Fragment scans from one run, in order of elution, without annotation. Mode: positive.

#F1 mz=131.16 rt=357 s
73.927 (100), 74.922 (79), 114.004 (4), 89.912 (4)

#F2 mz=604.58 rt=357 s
586.094 (100), 587.025 (87), 568.928 (19), 560.238 (18), 561.315 (14), 542.221 (13), 572.202 (11), 568.415 (11), 567.778 (10), 551.041 (7), 543.430 (7), 530.019 (7), 540.116 (7), 595.605 (6), 570.125 (6), 554.634 (5), 548.113 (5), 557.435 (5)

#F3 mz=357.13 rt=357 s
339.031 (100), 338.175 (27), 340.059 (20), 321.047 (15), 311.038 (8), 313.112 (8), 312.129 (6), 293.147 (4), 294.152 (4), 303.059 (4), 254.065 (3), 310.144 (3), 297.137 (3), 322.166 (3), 314.260 (3), 296.112 (2), 329.224 (2), 298.104 (2)

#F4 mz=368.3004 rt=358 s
130.078 (100), 350.078 (47), 351.084 (19), 306.137 (6), 324.121 (6), 332.076 (6), 322.085 (5), 332.995 (5), 303.928 (3), 323.055 (3), 308.214 (3), 340.071 (2), 307.196 (2), 325.145 (2), 314.126 (2), 288.289 (2), 349.388 (2), 309.055 (2)

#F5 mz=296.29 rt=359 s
131.038 (100), 278.122 (100), 130.051 (99), 164.023 (37), 279.054 (23), 250.184 (17), 234.120 (9), 260.011 (8), 250.999 (8), 261.005 (7), 252.150 (6), 232.112 (6), 236.061 (5), 240.162 (4), 268.018 (4), 237.099 (3), 264.063 (3), 254.037 (3)

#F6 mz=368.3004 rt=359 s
351.080 (100), 352.073 (31), 129.994 (19), 333.058 (14), 131.136 (13), 323.102 (10), 325.164 (7), 324.185 (5), 307.106 (5), 334.075 (4), 308.171 (4), 326.173 (4), 287.115 (3), 305.149 (3), 360.270 (3), 310.187 (3), 315.101 (2), 340.995 (2)

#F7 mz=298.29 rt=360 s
280.065 (100), 130.036 (66), 135.976 (65), 131.058 (57), 281.064 (30), 251.991 (19), 270.163 (12), 266.014 (12), 253.213 (12), 238.069 (11), 261.982 (9), 254.196 (8), 223.963 (6), 162.941 (5), 289.111 (5), 255.163 (4), 236.149 (4), 263.255 (4)

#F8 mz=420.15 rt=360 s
402.168 (100), 403.030 (40), 384.919 (19), 384.142 (16), 374.153 (14), 376.288 (13), 358.149 (8), 401.090 (7), 375.044 (7), 357.056 (5), 410.798 (4), 360.302 (4), 388.233 (3), 377.169 (3), 392.080 (3), 361.306 (3), 304.214 (3), 330.034 (3)

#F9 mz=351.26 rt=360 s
333.048 (100), 334.096 (43), 307.037 (19), 305.040 (13), 315.047 (12), 289.219 (9), 306.186 (9), 319.077 (6), 288.088 (6), 316.025 (6), 323.039 (5), 287.261 (5), 291.124 (5), 292.212 (5), 290.222 (5), 308.101 (4), 279.306 (4), 277.127 (3)

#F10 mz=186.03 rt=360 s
167.998 (100), 140.044 (35), 143.956 (27), 125.984 (21), 127.012 (20), 168.981 (9), 157.941 (7), 141.898 (6), 138.072 (6), 59.904 (5), 156.062 (4), 130.148 (4), 112.010 (3), 123.993 (3), 153.939 (2), 109.992 (2), 98.089 (2), 151.194 (2)

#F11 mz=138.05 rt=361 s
95.902 (100), 110.944 (57), 119.973 (51), 109.961 (49), 96.863 (39), 121.006 (29), 55.913 (6), 83.116 (4), 115.110 (4), 108.006 (3), 129.108 (3), 89.860 (3), 77.960 (3), 80.875 (2), 109.051 (2), 72.961 (1)

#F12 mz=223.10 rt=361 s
148.001 (100), 205.048 (34), 87.945 (33), 204.091 (31), 148.951 (29), 129.937 (13), 178.040 (9), 179.931 (9), 176.951 (5), 89.018 (5), 130.988 (5), 179.034 (4), 115.983 (4), 163.063 (4), 147.003 (3), 162.047 (3), 181.007 (3), 157.993 (3)

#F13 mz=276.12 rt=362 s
258.069 (100), 259.101 (27), 232.145 (21), 230.032 (20), 248.133 (15), 216.020 (15), 257.139 (11), 217.091 (10), 214.201 (9), 218.073 (8), 261.075 (7), 230.939 (7), 212.154 (6), 202.138 (6), 190.154 (5), 204.072 (5), 234.203 (5), 187.191 (4)

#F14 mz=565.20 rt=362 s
547.167 (100), 546.264 (27), 529.196 (22), 521.167 (19), 548.220 (19), 555.685 (13), 504.173 (6), 520.266 (5), 474.377 (5), 502.126 (5), 506.169 (5), 502.802 (5), 519.295 (5), 503.340 (5), 515.030 (4), 518.381 (4), 403.899 (4), 535.273 (3)

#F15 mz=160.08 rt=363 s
142.033 (100), 97.902 (16), 114.083 (13), 99.923 (12), 115.881 (9), 127.904 (7), 145.097 (5), 112.029 (4), 136.889 (3), 88.082 (3), 131.858 (2), 102.063 (2), 150.037 (2), 84.966 (2), 133.119 (2), 68.879 (2), 72.077 (1), 125.081 (1)

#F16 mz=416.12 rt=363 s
398.093 (100), 399.045 (34), 380.787 (21), 380.047 (16), 397.169 (15), 372.206 (12), 370.094 (9), 407.054 (7), 371.051 (7), 354.275 (5), 352.135 (5), 336.127 (5), 369.038 (4), 356.108 (4), 352.921 (4), 361.877 (4), 386.231 (4), 334.008 (3)

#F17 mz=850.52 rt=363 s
831.968 (100), 806.276 (51), 425.757 (19), 770.337 (16), 631.577 (16), 511.120 (15), 627.740 (14), 519.629 (13), 498.240 (12), 787.149 (12), 654.674 (12), 798.472 (12), 796.052 (12), 812.214 (12), 785.266 (11), 813.399 (9), 751.153 (9), 788.975 (9)

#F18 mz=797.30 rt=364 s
779.165 (100), 688.339 (25), 780.169 (17), 762.127 (14), 753.398 (13), 382.041 (10), 773.747 (10), 780.822 (10), 592.816 (9), 761.470 (9), 573.156 (8), 596.962 (8), 693.200 (8), 485.063 (7), 702.431 (6), 743.173 (6), 751.017 (6), 439.157 (6)

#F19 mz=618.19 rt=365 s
600.178 (100), 601.097 (45), 599.277 (27), 581.998 (21), 574.086 (20), 608.596 (18), 556.251 (13), 564.467 (9), 583.093 (9), 538.240 (8), 529.140 (8), 557.073 (7), 572.048 (7), 554.146 (6), 476.691 (5), 590.137 (5), 547.095 (5), 399.023 (5)

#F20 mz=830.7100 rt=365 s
812.186 (100), 812.913 (46), 794.105 (41), 794.955 (28), 611.213 (22), 786.539 (21), 796.845 (20), 624.270 (19), 778.281 (18), 750.823 (18), 811.510 (17), 577.243 (14), 768.146 (13), 545.158 (12), 655.949 (12), 541.053 (11), 578.397 (11), 803.146 (11)

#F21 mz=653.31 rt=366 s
635.018 (100), 636.081 (28), 616.902 (18), 609.261 (17), 591.138 (12), 594.478 (10), 598.930 (9), 644.674 (9), 573.251 (8), 619.330 (6), 643.850 (6), 607.311 (5), 408.226 (5), 371.177 (5), 579.540 (5), 505.062 (5), 617.783 (5), 442.651 (5)

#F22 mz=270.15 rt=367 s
252.063 (100), 253.019 (72), 224.026 (19), 240.223 (18), 234.183 (13), 242.006 (9), 167.997 (9), 228.106 (8), 224.968 (8), 210.111 (8), 225.905 (7), 196.127 (6), 153.062 (5), 207.969 (5), 238.076 (4), 170.104 (4), 211.163 (4), 222.149 (4)

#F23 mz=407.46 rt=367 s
389.029 (100), 390.198 (55), 363.052 (20), 362.110 (13), 361.060 (13), 372.097 (12), 371.087 (11), 364.194 (9), 345.003 (8), 348.120 (7), 343.237 (6), 377.211 (5), 346.010 (5), 343.999 (4), 398.978 (4), 390.974 (4), 347.096 (3), 333.265 (3)

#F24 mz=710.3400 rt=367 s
692.149 (100), 674.181 (26), 693.013 (16), 648.193 (11), 666.253 (10), 701.540 (10), 691.597 (8), 674.947 (7), 303.042 (6), 656.979 (5), 526.805 (5), 543.403 (5), 561.184 (4), 686.984 (4), 649.301 (4), 611.234 (4), 629.152 (4), 478.149 (4)

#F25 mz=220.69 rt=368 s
203.079 (100), 202.078 (47), 177.043 (12), 193.048 (11), 192.030 (10), 178.046 (10), 179.042 (9), 204.067 (8), 176.082 (8), 174.070 (7), 174.951 (7), 161.119 (5), 163.956 (5), 162.117 (5), 162.987 (4), 191.081 (3), 149.855 (3), 188.981 (3)

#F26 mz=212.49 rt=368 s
194.039 (100), 195.034 (36), 152.081 (32), 166.106 (18), 184.151 (11), 170.102 (11), 185.003 (11), 203.249 (9), 167.053 (9), 169.124 (8), 153.109 (6), 177.197 (6), 168.008 (6), 180.060 (5), 176.207 (5), 124.022 (5), 154.173 (4), 118.936 (4)

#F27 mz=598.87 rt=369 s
580.141 (100), 581.055 (76), 562.107 (21), 553.018 (17), 563.104 (12), 582.148 (10), 544.868 (9), 554.151 (8), 537.210 (8), 518.143 (8), 589.169 (7), 568.472 (6), 551.846 (5), 404.069 (5), 564.015 (5), 536.328 (5), 526.992 (4), 481.072 (4)

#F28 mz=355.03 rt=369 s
337.094 (100), 336.176 (34), 338.088 (18), 319.002 (13), 309.061 (12), 311.095 (12), 310.210 (8), 293.221 (5), 295.116 (5), 291.100 (5), 318.168 (5), 345.946 (4), 294.068 (4), 308.034 (3), 292.182 (3), 312.099 (3), 281.289 (2), 301.055 (2)

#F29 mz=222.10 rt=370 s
148.005 (100), 204.077 (31), 87.932 (28), 129.925 (15), 179.946 (8), 203.117 (8), 161.957 (5), 115.954 (4), 178.134 (4), 146.926 (3), 158.113 (3), 104.849 (3), 101.947 (2), 69.957 (2), 176.121 (2), 205.008 (1), 143.950 (1), 177.074 (1)

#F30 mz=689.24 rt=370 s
671.061 (100), 670.224 (57), 671.955 (39), 652.977 (15), 645.081 (15), 643.192 (14), 644.074 (9), 394.300 (8), 626.990 (8), 609.347 (7), 646.420 (7), 578.960 (6), 588.972 (6), 635.430 (6), 462.866 (6), 634.733 (6), 617.181 (5), 658.375 (5)

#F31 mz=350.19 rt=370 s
332.066 (100), 333.013 (43), 306.151 (20), 304.115 (14), 314.148 (10), 305.104 (10), 290.125 (9), 288.227 (9), 350.187 (9), 307.239 (6), 289.132 (6), 322.112 (6), 314.978 (6), 327.256 (6), 286.038 (6), 278.171 (6), 270.133 (4), 341.164 (4)

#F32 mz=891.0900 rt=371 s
891.096 (100), 873.077 (28), 872.213 (16), 846.207 (15), 810.953 (8), 661.942 (8), 730.425 (7), 868.793 (6), 846.925 (6), 426.316 (5), 838.973 (5), 484.750 (5), 503.105 (5), 845.009 (5), 408.115 (4), 310.254 (3), 440.009 (3), 699.868 (3)

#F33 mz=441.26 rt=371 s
423.096 (100), 424.157 (32), 405.065 (15), 406.081 (9), 398.275 (9), 397.113 (8), 395.060 (7), 431.762 (5), 422.390 (5), 409.076 (4), 382.247 (4), 366.068 (4), 361.116 (4), 379.135 (4), 396.252 (4), 432.787 (3), 381.049 (3), 387.040 (3)

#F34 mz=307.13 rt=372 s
289.098 (100), 288.196 (33), 290.217 (18), 263.086 (15), 261.069 (14), 271.080 (11), 247.145 (9), 262.115 (8), 245.156 (6), 246.140 (6), 278.997 (5), 219.111 (5), 248.174 (5), 244.011 (5), 270.082 (3), 275.046 (3), 264.058 (3), 235.196 (3)

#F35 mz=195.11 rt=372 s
176.985 (100), 150.895 (20), 148.922 (19), 152.972 (19), 167.010 (18), 132.941 (18), 178.079 (17), 134.965 (16), 138.113 (16), 88.932 (15), 69.914 (14), 152.078 (8), 176.073 (8), 135.985 (7), 186.083 (7), 124.149 (5), 138.922 (5), 162.954 (4)

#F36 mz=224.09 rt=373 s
150.039 (100), 148.007 (95), 206.002 (93), 149.002 (52), 87.928 (40), 205.030 (33), 181.968 (15), 131.968 (14), 129.986 (11), 88.927 (11), 178.016 (11), 207.045 (10), 180.018 (8), 115.996 (7), 164.114 (6), 165.041 (6), 163.017 (6), 179.065 (5)

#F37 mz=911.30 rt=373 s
893.073 (100), 877.906 (48), 792.357 (39), 892.394 (37), 676.673 (27), 866.962 (25), 889.331 (25), 878.595 (24), 544.050 (22), 543.361 (22), 844.255 (22), 850.212 (21), 731.775 (20), 875.180 (20), 827.019 (19), 865.236 (18), 427.824 (16), 596.240 (16)

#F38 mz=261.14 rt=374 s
131.968 (100), 243.039 (77), 244.059 (57), 218.961 (43), 85.938 (24), 217.103 (21), 215.052 (18), 233.133 (11), 242.219 (10), 218.132 (9), 198.011 (8), 216.084 (8), 201.147 (7), 225.099 (6), 230.936 (5), 199.152 (4), 205.207 (4), 202.014 (4)

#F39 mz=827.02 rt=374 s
809.102 (100), 808.232 (85), 809.828 (29), 804.967 (22), 791.302 (21), 765.418 (16), 760.348 (14), 569.095 (13), 783.251 (12), 790.072 (12), 780.415 (10), 710.290 (10), 710.926 (10), 770.488 (8), 797.189 (8), 623.574 (8), 782.712 (7), 521.652 (7)

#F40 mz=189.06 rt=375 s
102.946 (100), 167.017 (67), 85.937 (62), 171.097 (58), 160.984 (28), 142.881 (18), 172.140 (17), 127.003 (16), 58.997 (13), 147.088 (12), 145.063 (11), 165.087 (11), 170.085 (10), 173.010 (10), 153.079 (8), 148.072 (7), 180.178 (6), 114.072 (5)

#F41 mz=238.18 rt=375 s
220.041 (100), 178.069 (29), 192.074 (18), 221.016 (11), 210.240 (10), 179.136 (7), 194.120 (5), 196.105 (5), 137.955 (5), 205.987 (4), 176.164 (4), 179.907 (4), 149.985 (4), 167.954 (3), 202.172 (3), 223.175 (3), 153.979 (3), 125.146 (3)

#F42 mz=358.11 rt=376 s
340.121 (100), 340.990 (27), 339.270 (14), 314.142 (12), 312.080 (11), 323.000 (9), 322.126 (7), 296.158 (7), 313.115 (6), 297.968 (5), 330.273 (4), 299.081 (4), 326.121 (3), 311.284 (3), 283.997 (3), 271.129 (3), 285.223 (3), 297.265 (3)

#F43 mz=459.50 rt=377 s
441.113 (100), 442.083 (91), 424.075 (29), 415.181 (21), 423.100 (20), 443.188 (15), 416.111 (13), 413.057 (10), 397.059 (8), 405.928 (7), 414.114 (7), 450.412 (7), 400.103 (6), 425.036 (6), 399.229 (6), 379.103 (5), 431.197 (4), 388.101 (4)

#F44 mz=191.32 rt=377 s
173.025 (100), 149.867 (47), 173.959 (39), 163.024 (24), 148.965 (20), 144.976 (15), 130.848 (10), 147.999 (9), 164.019 (9), 176.180 (7), 120.977 (7), 161.023 (7), 167.858 (7), 147.062 (7), 109.071 (5), 146.122 (5), 162.071 (5), 177.107 (5)

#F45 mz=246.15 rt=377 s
227.979 (100), 200.067 (21), 218.065 (20), 228.963 (16), 202.165 (16), 201.191 (15), 187.134 (14), 204.050 (12), 186.013 (9), 183.984 (8), 209.870 (8), 230.870 (7), 215.060 (7), 175.173 (6), 174.135 (5), 236.768 (5), 203.082 (5), 216.117 (5)

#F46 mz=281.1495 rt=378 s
263.035 (100), 147.002 (48), 164.957 (16), 264.042 (15), 237.136 (14), 235.064 (10), 262.241 (10), 253.080 (7), 245.131 (6), 236.182 (6), 222.189 (5), 221.099 (4), 208.202 (4), 183.001 (3), 220.199 (3), 178.984 (3), 249.124 (3), 223.253 (2)

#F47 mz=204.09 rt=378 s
186.038 (100), 125.986 (37), 167.927 (32), 176.191 (19), 162.027 (16), 129.934 (12), 138.009 (9), 172.095 (8), 186.988 (7), 161.014 (7), 158.058 (6), 159.995 (4), 189.138 (4), 144.040 (4), 169.043 (3), 145.957 (2), 84.031 (2), 174.051 (2)

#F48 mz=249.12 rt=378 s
231.030 (100), 203.029 (15), 230.185 (10), 205.130 (8), 217.027 (7), 207.014 (7), 231.966 (6), 206.018 (6), 204.061 (6), 221.020 (6), 189.079 (3), 193.167 (3), 213.117 (2), 187.042 (2), 190.058 (2), 186.140 (2), 176.173 (2), 175.119 (2)

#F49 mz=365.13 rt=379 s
347.103 (100), 348.100 (28), 346.201 (28), 321.107 (20), 319.106 (16), 329.177 (13), 304.185 (8), 305.033 (7), 306.221 (6), 245.040 (6), 320.223 (5), 318.292 (5), 303.331 (5), 337.038 (5), 311.205 (5), 301.245 (4), 330.110 (4), 292.089 (4)

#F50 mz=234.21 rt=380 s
174.076 (100), 216.031 (28), 156.073 (9), 192.053 (6), 188.118 (5), 206.185 (5), 217.027 (4), 190.041 (3), 224.794 (3), 96.070 (2), 178.154 (2), 189.201 (2), 175.125 (2), 98.030 (2), 202.167 (1), 219.012 (1), 160.007 (1), 134.152 (1)

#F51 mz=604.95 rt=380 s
587.042 (100), 586.165 (78), 568.788 (29), 588.296 (16), 561.098 (14), 486.310 (10), 587.793 (9), 595.527 (9), 516.219 (8), 542.099 (8), 542.979 (7), 560.281 (7), 567.841 (6), 544.114 (6), 585.345 (6), 541.295 (6), 570.075 (5), 482.398 (5)

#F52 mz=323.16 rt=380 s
305.086 (100), 306.182 (14), 277.147 (12), 279.099 (11), 261.071 (7), 263.007 (7), 287.192 (5), 295.197 (4), 262.094 (3), 288.142 (3), 281.116 (3), 259.157 (3), 291.018 (3), 241.156 (3), 278.146 (3), 293.243 (3), 235.068 (2), 264.242 (2)

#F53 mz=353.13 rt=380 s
335.040 (100), 334.224 (24), 336.051 (21), 307.187 (12), 309.207 (12), 317.066 (11), 291.143 (9), 292.230 (7), 308.175 (5), 294.278 (5), 293.151 (4), 321.206 (4), 290.236 (4), 318.172 (4), 316.167 (4), 306.178 (4), 265.266 (3), 289.148 (3)

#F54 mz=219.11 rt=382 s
187.978 (100), 201.007 (46), 131.916 (35), 176.954 (18), 202.003 (12), 129.898 (11), 173.044 (9), 175.094 (8), 191.122 (7), 202.989 (7), 200.049 (7), 134.870 (7), 183.205 (4), 161.056 (4), 177.923 (4), 159.135 (4), 190.044 (4), 147.973 (3)

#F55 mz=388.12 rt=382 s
370.045 (100), 371.080 (26), 344.058 (15), 342.021 (14), 352.133 (12), 352.971 (9), 326.232 (5), 328.123 (5), 369.293 (4), 360.087 (3), 327.087 (3), 308.216 (3), 290.326 (3), 356.042 (3), 297.994 (3), 335.008 (3), 379.329 (3), 334.161 (3)

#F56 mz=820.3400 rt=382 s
802.085 (100), 803.032 (65), 786.179 (52), 795.311 (34), 784.036 (32), 766.270 (25), 738.205 (24), 798.889 (18), 646.491 (18), 810.844 (18), 532.798 (17), 528.326 (17), 747.457 (16), 603.178 (16), 588.488 (14), 324.225 (14), 758.203 (13), 650.232 (13)

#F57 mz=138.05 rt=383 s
96.081 (100), 110.093 (64), 120.064 (61), 96.877 (55), 121.015 (55), 111.035 (47), 109.009 (8), 108.128 (4)

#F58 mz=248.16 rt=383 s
230.097 (100), 205.994 (61), 230.975 (26), 204.167 (20), 202.107 (19), 220.047 (11), 239.265 (10), 205.075 (9), 203.127 (9), 188.014 (8), 233.182 (7), 216.206 (6), 212.064 (6), 192.009 (5), 174.126 (5), 175.964 (4), 160.175 (4), 189.989 (4)

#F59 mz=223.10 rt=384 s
147.987 (100), 205.019 (59), 148.936 (35), 204.083 (33), 87.942 (33), 129.908 (12), 177.011 (10), 181.030 (8), 163.033 (8), 161.987 (7), 88.888 (7), 131.018 (7), 179.993 (7), 195.050 (6), 178.141 (6), 206.083 (5), 146.916 (5), 115.959 (5)

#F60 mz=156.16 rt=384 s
72.884 (100), 137.956 (95), 113.957 (74), 73.964 (66), 110.014 (24), 128.062 (19), 95.989 (15), 138.931 (12), 111.090 (7), 114.918 (6), 113.108 (5), 112.070 (5), 84.013 (4), 97.048 (4), 124.075 (4), 98.043 (3), 94.869 (3), 100.023 (3)

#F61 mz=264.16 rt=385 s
246.091 (100), 215.078 (41), 218.027 (7), 247.196 (7), 220.029 (5), 236.124 (3), 203.967 (3), 203.167 (3), 204.946 (2), 200.214 (2), 202.003 (2), 244.097 (2), 255.306 (2), 231.948 (2), 229.112 (2), 164.002 (1), 184.072 (1), 187.020 (1)

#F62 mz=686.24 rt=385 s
668.164 (100), 667.293 (36), 668.912 (28), 642.277 (22), 651.061 (17), 641.317 (15), 569.254 (15), 650.265 (14), 539.287 (11), 553.431 (11), 676.644 (10), 662.920 (8), 654.731 (7), 626.324 (7), 465.194 (7), 500.212 (6), 664.682 (6), 632.050 (6)

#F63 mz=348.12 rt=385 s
330.107 (100), 304.135 (53), 331.111 (34), 329.145 (16), 288.076 (15), 302.117 (14), 303.155 (14), 313.050 (13), 306.140 (12), 312.155 (9), 320.120 (9), 226.975 (7), 242.061 (7), 305.130 (7), 286.057 (6), 289.226 (5), 181.142 (5), 276.007 (5)

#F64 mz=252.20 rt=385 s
234.052 (100), 178.084 (85), 206.007 (13), 235.033 (12), 216.026 (6), 192.123 (5), 224.105 (5), 208.081 (5), 210.092 (4), 180.158 (4), 220.081 (3), 164.111 (3), 166.079 (3), 194.116 (2), 188.105 (2), 244.153 (2), 100.015 (2), 182.004 (2)

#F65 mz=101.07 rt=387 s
59.944 (100), 58.965 (58), 84.028 (17), 55.932 (7), 57.961 (5)

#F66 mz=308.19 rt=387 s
290.065 (100), 291.092 (33), 262.142 (15), 272.143 (14), 264.087 (13), 289.128 (9), 249.116 (9), 247.116 (9), 246.165 (8), 280.072 (7), 236.052 (7), 234.251 (7), 263.063 (7), 265.060 (6), 272.991 (6), 248.118 (6), 275.990 (4), 244.198 (4)

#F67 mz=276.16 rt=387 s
258.062 (100), 232.136 (28), 258.940 (26), 230.109 (20), 248.067 (20), 216.128 (11), 214.124 (10), 246.246 (10), 240.000 (9), 202.099 (8), 203.065 (6), 233.147 (5), 234.211 (5), 212.016 (5), 204.196 (5), 261.087 (5), 267.180 (5), 217.033 (5)

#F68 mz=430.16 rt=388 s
412.112 (100), 385.187 (50), 413.145 (25), 315.195 (11), 395.045 (9), 411.204 (7), 384.018 (7), 394.074 (7), 367.167 (6), 386.257 (4), 368.136 (2), 366.194 (2), 377.077 (2), 421.317 (2), 402.223 (2), 369.945 (1), 359.288 (1), 341.250 (1)

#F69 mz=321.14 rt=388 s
303.123 (100), 304.209 (18), 275.080 (17), 277.063 (11), 285.006 (9), 293.156 (8), 289.047 (6), 262.155 (5), 291.221 (5), 261.157 (5), 311.872 (4), 259.123 (4), 286.112 (4), 257.210 (3), 272.928 (3), 312.666 (3), 231.042 (3), 242.049 (3)

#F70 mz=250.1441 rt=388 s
232.036 (100), 215.078 (29), 232.998 (10), 204.109 (7), 206.052 (6), 208.002 (6), 231.092 (6), 222.061 (5), 192.036 (4), 99.926 (3), 189.977 (2), 207.149 (2), 205.156 (2), 178.102 (2), 219.984 (2), 177.216 (2), 214.211 (2), 176.219 (2)

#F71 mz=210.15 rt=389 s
192.003 (100), 192.991 (19), 149.984 (13), 163.973 (13), 166.026 (8), 168.089 (6), 177.970 (5), 182.107 (4), 149.150 (3), 174.008 (3), 165.058 (2), 151.870 (2), 175.144 (2), 187.933 (2), 201.136 (2), 182.982 (2), 151.014 (2), 195.167 (2)

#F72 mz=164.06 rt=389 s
121.864 (100), 57.915 (47), 146.960 (41), 145.951 (37), 86.896 (36), 83.008 (30), 106.850 (28), 135.905 (18), 90.007 (17), 127.961 (15), 112.946 (14), 72.935 (9), 107.989 (9), 105.041 (8), 121.008 (5), 101.039 (4), 81.061 (4), 93.988 (4)

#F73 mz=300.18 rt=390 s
282.072 (100), 240.094 (49), 256.118 (33), 283.045 (18), 254.153 (16), 264.125 (14), 281.165 (10), 272.170 (8), 149.165 (6), 255.152 (5), 226.112 (5), 241.062 (5), 265.022 (5), 238.179 (5), 239.065 (4), 214.118 (3), 258.154 (3), 276.897 (3)

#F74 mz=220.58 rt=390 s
202.015 (100), 203.106 (73), 177.978 (19), 174.067 (14), 175.953 (13), 175.029 (13), 177.044 (11), 204.134 (10), 192.061 (10), 193.130 (8), 161.903 (8), 163.035 (7), 160.067 (7), 179.063 (6), 138.182 (6), 187.954 (5), 205.225 (5), 164.099 (4)

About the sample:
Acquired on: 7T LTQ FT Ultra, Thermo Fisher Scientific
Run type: pooled QC
Method: reverse phase LC, positive ESI, FT-ICR
Project: MetaboLights MTBLS281 - GNPS Sponge exhalent seawater contains a unique chemical profile of dissolved organic matter
